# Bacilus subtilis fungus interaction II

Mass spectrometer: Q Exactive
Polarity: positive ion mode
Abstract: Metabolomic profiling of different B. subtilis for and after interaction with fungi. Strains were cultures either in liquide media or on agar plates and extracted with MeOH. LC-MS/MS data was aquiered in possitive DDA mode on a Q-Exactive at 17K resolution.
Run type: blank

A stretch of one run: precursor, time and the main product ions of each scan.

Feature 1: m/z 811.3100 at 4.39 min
98.9755: 434
99.9302: 61
116.9861: 150
124.9910: 94
143.0016: 1000
157.0027: 68
161.0126: 767
185.0124: 716
203.0232: 147
245.0480: 84
263.0584: 267
281.0691: 122
284.2150: 68
288.2422: 57
350.3481: 74
425.1287: 603
443.1375: 728
461.1485: 74
731.2222: 76

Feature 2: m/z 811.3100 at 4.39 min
98.9754: 426
116.9862: 286
124.9913: 138
143.0016: 1000
161.0126: 766
185.0121: 858
203.0243: 79
237.0435: 221
245.0470: 80
263.0583: 148
281.0686: 109
405.9900: 64
425.1317: 604
443.1400: 757
461.1495: 91
579.8303: 77

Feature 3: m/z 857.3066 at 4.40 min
94.0734: 37
98.9753: 45
143.0019: 201
161.0125: 222
185.0128: 215
199.1275: 34
215.0010: 36
226.0045: 39
263.0601: 47
278.3311: 35
281.0700: 59
425.1286: 74
443.1386: 253
461.1476: 58
471.1344: 1000
639.6257: 40

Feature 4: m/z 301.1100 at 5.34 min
84.0809: 1000
98.9842: 26
101.1075: 46
103.0390: 34
111.0917: 34
129.1023: 214
130.0862: 57
155.0104: 26
186.1126: 27
266.0789: 107
283.1053: 84
284.0891: 112

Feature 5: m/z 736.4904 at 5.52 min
82.0038: 10
124.9375: 118
142.9490: 21
167.9798: 364
176.9928: 60
185.9902: 91
287.1971: 21
315.2280: 63
401.2071: 140
423.1865: 74
429.2387: 45
451.2203: 49
466.2326: 96
494.2635: 41
654.8752: 11
693.4415: 48
733.5258: 12
736.4880: 1000

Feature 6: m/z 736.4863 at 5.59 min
79.0226: 8
124.9376: 107
129.8648: 11
142.9481: 16
149.0816: 10
167.9798: 238
176.9929: 16
185.9905: 64
197.1478: 11
226.0229: 12
270.7985: 11
283.7557: 9
287.1950: 14
315.2270: 62
401.2068: 157
401.4650: 13
423.1887: 84
429.2394: 57
451.2183: 13
466.2309: 77
494.2601: 22
693.4427: 21
736.4879: 1000

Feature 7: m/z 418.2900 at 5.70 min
75.0258: 30
117.0608: 36
356.0544: 30
371.3687: 34
377.3224: 260
418.2928: 1000

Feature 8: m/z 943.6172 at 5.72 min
85.0285: 470
327.6843: 230
332.3064: 230
538.9572: 269
645.3465: 1000
701.4073: 327
916.5909: 262

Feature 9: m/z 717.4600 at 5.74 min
95.0855: 24
176.9925: 27
195.0031: 1000
523.4725: 115
545.4608: 26
717.4526: 161

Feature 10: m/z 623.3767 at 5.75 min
165.0912: 18
175.0749: 34
181.8132: 12
193.0862: 130
211.0962: 75
221.0807: 124
239.0917: 458
257.1023: 146
279.1333: 17
295.1544: 15
297.1440: 17
313.1649: 80
391.2591: 40
409.2708: 14
442.8599: 14
451.2367: 20
465.9155: 13
479.1430: 13
511.2498: 16
521.3977: 38
563.3590: 41
617.8740: 10
623.3778: 1000

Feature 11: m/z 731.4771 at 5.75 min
95.0857: 64
163.1128: 34
176.9933: 22
195.0032: 988
239.1272: 31
498.2855: 21
499.2876: 33
537.4903: 107
559.3199: 89
611.4136: 24
643.8309: 23
671.4464: 241
731.4680: 1000

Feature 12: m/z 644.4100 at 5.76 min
78.0266: 8
256.1348: 15
281.8165: 10
320.1510: 37
360.1428: 98
402.1516: 12
472.2673: 203
532.2161: 11
532.2849: 85
584.3921: 232
644.4144: 1000

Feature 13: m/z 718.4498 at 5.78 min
79.1147: 11
101.8791: 11
195.0032: 250
196.0075: 16
214.1600: 16
215.1436: 23
242.1543: 92
243.1381: 17
260.1656: 67
261.1486: 15
270.1487: 82
274.1425: 14
288.1590: 99
292.1541: 20
298.1442: 15
306.1697: 18
316.1545: 77
334.1653: 104
340.6646: 15
352.1759: 46
430.2188: 27
462.2373: 15
486.2833: 22
524.4770: 18
530.8301: 13
546.3075: 22
560.7751: 14
598.4103: 52
602.3644: 17
658.4302: 141
718.4510: 1000

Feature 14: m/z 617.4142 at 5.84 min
159.0655: 59
223.1447: 443
241.1544: 58
281.7646: 76
310.7707: 71
357.2503: 90
368.7810: 68
557.3948: 519
576.3840: 87
617.4065: 1000

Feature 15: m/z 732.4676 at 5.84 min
166.9403: 8
195.0030: 158
205.2456: 9
214.1597: 19
231.2938: 8
242.1543: 65
243.1384: 19
260.1650: 81
261.1492: 21
270.1493: 66
279.1583: 16
288.1583: 70
306.1695: 184
324.1817: 63
366.1941: 10
440.2770: 11
448.1895: 13
500.2988: 62
552.4018: 16
560.3192: 52
612.4238: 58
620.3478: 13
672.4481: 211
732.4673: 1000

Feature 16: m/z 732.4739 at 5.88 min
141.8287: 88
195.0030: 1000
275.7378: 81
672.4487: 113
732.4722: 874

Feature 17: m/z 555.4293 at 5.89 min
163.1130: 26
190.1237: 39
208.1338: 77
236.1284: 233
254.1383: 248
279.1556: 139
303.9562: 22
331.1628: 150
391.2827: 1000
391.3337: 34
443.2893: 294

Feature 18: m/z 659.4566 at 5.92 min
139.1232: 99
169.0979: 15
201.1274: 30
205.1340: 17
206.1174: 14
223.1445: 328
223.1801: 15
228.1384: 42
229.1426: 15
241.1550: 58
246.1496: 38
247.1532: 36
252.1238: 17
256.1327: 29
269.1497: 435
274.1441: 15
275.1474: 28
292.1537: 74
293.1581: 41
331.1999: 47
333.1435: 50
334.1285: 45
335.2696: 95
353.2080: 204
357.2531: 30
381.2749: 107
386.2297: 16
417.2759: 42
427.2684: 18
443.3257: 90
465.3330: 132
487.3170: 86
547.3307: 46
577.4586: 110
599.4400: 470
659.4547: 1000

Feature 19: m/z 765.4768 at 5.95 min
173.8899: 24
219.1021: 205
221.1183: 32
221.9328: 25
237.1129: 174
247.0974: 183
265.1076: 326
283.1181: 365
339.1823: 31
484.8640: 28
705.4573: 117
765.4769: 1000

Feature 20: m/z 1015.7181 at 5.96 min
104.9086: 20
117.0472: 18
154.0600: 19
193.9124: 20
335.2191: 228
353.2317: 42
551.9465: 22
640.7404: 23
644.5848: 21
685.4682: 116
703.4762: 448
1015.7103: 1000

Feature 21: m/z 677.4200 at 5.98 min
147.0804: 15
159.0804: 17
161.0965: 30
175.0752: 31
187.0756: 53
189.0915: 54
191.0703: 77
193.0857: 60
205.0865: 74
207.1022: 30
209.0813: 53
215.0704: 66
217.0866: 32
219.0658: 115
233.0589: 14
233.0810: 176
235.0972: 17
237.0763: 216
237.1096: 37
251.0919: 104
255.0869: 110
261.0763: 99
269.1006: 15
279.0861: 246
289.1437: 50
293.1731: 38
297.0965: 148
305.1734: 17
353.1604: 33
361.2350: 14
393.1521: 14
505.2779: 88
561.3384: 53
565.2997: 36
617.4061: 146
677.4247: 1000

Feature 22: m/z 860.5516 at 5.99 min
107.8967: 14
148.0002: 14
268.1703: 31
271.9024: 20
286.1817: 63
296.1651: 81
303.0196: 16
314.1740: 139
321.8998: 15
332.1841: 66
342.1713: 74
360.1810: 71
378.1935: 82
401.8737: 21
481.8199: 17
593.2308: 16
628.3855: 26
740.5069: 23
800.5339: 135
860.5499: 1000

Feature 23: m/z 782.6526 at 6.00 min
153.0552: 68
163.0760: 320
181.0498: 592
181.0859: 116
191.0711: 47
207.0659: 185
209.0812: 205
235.0604: 176
245.8563: 33
253.0708: 1000
271.0808: 201
460.2231: 35

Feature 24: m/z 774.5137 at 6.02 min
107.0492: 13
131.0492: 13
133.0650: 9
200.1443: 21
214.1596: 31
215.1443: 25
216.1002: 20
225.1279: 10
226.1230: 21
228.1374: 10
242.1543: 186
243.1375: 59
244.1702: 31
252.1390: 26
260.1645: 125
261.1492: 37
270.1487: 144
270.1765: 9
272.1647: 12
288.1595: 162
298.1445: 27
306.1700: 61
316.1552: 89
334.1656: 111
352.1766: 52
374.1607: 11
430.2204: 69
459.2744: 9
486.2833: 19
490.2426: 12
519.2924: 24
542.3466: 76
602.3741: 60
654.4749: 53
714.4922: 167
774.5134: 1000

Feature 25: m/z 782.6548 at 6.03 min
117.8638: 56
153.0543: 60
163.0755: 132
181.0499: 536
181.0855: 76
191.0716: 61
207.0659: 131
209.0811: 270
235.0606: 117
253.0710: 1000
255.8659: 76
265.7997: 60
271.0815: 231
390.8023: 57
728.6444: 68

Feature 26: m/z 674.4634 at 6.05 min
80.9983: 15
83.0106: 20
89.9983: 15
151.0727: 27
171.0657: 31
181.0482: 15
207.1359: 19
208.1334: 151
230.1169: 16
237.1102: 104
248.1284: 26
250.1438: 313
281.2253: 17
293.1722: 355
294.1332: 264
312.1447: 106
314.3422: 17
335.2195: 104
350.1978: 18
361.2363: 30
421.2578: 145
530.5169: 16
674.4620: 1000

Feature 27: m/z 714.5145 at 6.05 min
120.9667: 101
164.0089: 338
187.0747: 83
205.0867: 158
223.0967: 63
233.0812: 89
250.0224: 50
251.0927: 404
269.1020: 1000
325.1658: 237
415.8714: 47

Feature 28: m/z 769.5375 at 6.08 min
105.0550: 45
106.1203: 46
116.9085: 41
171.0655: 91
185.9220: 48
235.1652: 49
317.2229: 237
389.2055: 56
421.2566: 598
430.2940: 149
477.3197: 367
486.3545: 94
491.7424: 48
575.2667: 45
597.3858: 50
769.5363: 1000

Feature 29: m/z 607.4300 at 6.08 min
105.0699: 115
152.0799: 108
162.0633: 86
189.1274: 164
207.0655: 161
208.0690: 154
217.1235: 154
225.0756: 412
226.0795: 599
227.0805: 104
258.1494: 575
259.1525: 392
276.1601: 763
277.1624: 517
304.1532: 180
305.1581: 188
321.1263: 104
322.1651: 1000
323.1698: 826
336.1785: 90
434.2928: 141
435.2924: 514
494.2796: 120
495.2877: 460
547.3904: 666

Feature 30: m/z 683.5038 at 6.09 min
85.8727: 21
138.9229: 21
216.1400: 22
244.1332: 76
262.1429: 64
290.1386: 34
308.1491: 229
335.2198: 188
391.2830: 25
407.2411: 104
441.7372: 21
459.2441: 28
519.3663: 1000
632.8070: 21
643.4708: 21
683.4987: 674

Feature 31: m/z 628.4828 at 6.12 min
161.0601: 70
179.0708: 63
189.0552: 26
207.0656: 180
225.0762: 1000
243.0861: 28
276.1599: 107
281.1384: 124
299.1489: 128
304.1545: 150
322.1651: 516
337.2003: 23
411.2749: 69
434.2916: 95

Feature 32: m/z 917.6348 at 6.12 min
241.0857: 64
259.0972: 155
261.1121: 74
287.0907: 79
305.1010: 182
333.0975: 88
351.1071: 181
745.4860: 141
857.6063: 166
917.6301: 1000

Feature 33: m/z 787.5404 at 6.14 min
180.1980: 28
190.9318: 25
196.0193: 22
232.1342: 33
259.1417: 41
260.1286: 24
277.1551: 44
300.1580: 29
305.1494: 118
306.2054: 29
323.1603: 36
615.3973: 51
705.5393: 108
727.5215: 397
787.5386: 1000

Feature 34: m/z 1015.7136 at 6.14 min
87.8645: 28
97.8525: 31
111.8778: 33
335.2205: 36
353.2294: 134
410.4641: 31
498.4133: 32
685.4647: 58
703.4762: 179
955.6995: 41
1015.7151: 1000

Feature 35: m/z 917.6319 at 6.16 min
169.9839: 18
213.0917: 32
215.1075: 28
231.1020: 24
241.0872: 71
243.1013: 23
259.0972: 90
261.1118: 62
269.0828: 29
277.1079: 19
287.0889: 109
305.1011: 111
315.0854: 20
333.0957: 115
351.0683: 21
351.1089: 158
368.8157: 16
529.4653: 18
633.3652: 22
643.5296: 18
745.4860: 77
857.6068: 139
917.6342: 1000

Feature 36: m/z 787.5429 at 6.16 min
162.8440: 24
193.1343: 36
259.1429: 37
277.1541: 105
305.1478: 51
311.1452: 31
347.1701: 43
351.2250: 32
384.4463: 27
400.9091: 28
451.6794: 29
509.8047: 31
615.3942: 47
633.9268: 28
675.4213: 42
705.5325: 32
727.5243: 342
762.8375: 28
787.5427: 1000

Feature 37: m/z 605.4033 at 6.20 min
91.9319: 25
117.0687: 24
124.1222: 22
129.0775: 23
168.8140: 21
179.0712: 31
207.0634: 43
225.0767: 123
257.7142: 24
293.1352: 25
545.3811: 29
603.0432: 31
605.4027: 1000

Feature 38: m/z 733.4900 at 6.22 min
83.9649: 5
167.1081: 6
195.0028: 36
207.1023: 10
233.0807: 8
233.2435: 6
251.0925: 6
267.0654: 5
279.0858: 45
297.0954: 21
305.1697: 7
337.0899: 7
431.2054: 9
449.2161: 73
491.2290: 9
509.2384: 12
543.3392: 7
561.3416: 167
603.3508: 34
621.3594: 41
673.4652: 145
733.4871: 1000

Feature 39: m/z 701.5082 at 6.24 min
88.8895: 5
112.0125: 5
114.1194: 6
120.9665: 10
143.1638: 5
164.0084: 13
197.7786: 6
208.0021: 6
276.1937: 6
301.1165: 8
313.1881: 10
319.1257: 13
320.1827: 26
347.1940: 7
358.2361: 8
375.1908: 58
376.1750: 30
431.2507: 47
432.2346: 24
445.8983: 7
459.3189: 167
459.3773: 9
460.3052: 24
477.2591: 8
487.3131: 42
488.2996: 37
505.3264: 7
589.3830: 103
647.3730: 7
691.3664: 6
701.5084: 1000

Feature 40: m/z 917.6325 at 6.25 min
90.8859: 28
159.2042: 31
213.0901: 44
215.1087: 33
241.0874: 124
245.0814: 45
259.0968: 268
261.1132: 66
269.0809: 49
282.2070: 31
287.0918: 227
289.1067: 69
305.1012: 150
315.0862: 44
333.0974: 236
351.1070: 151
353.1912: 32
445.2545: 49
502.5916: 32
552.3953: 46
633.3683: 71
645.2363: 34
745.4844: 152
857.6082: 152
917.6362: 1000
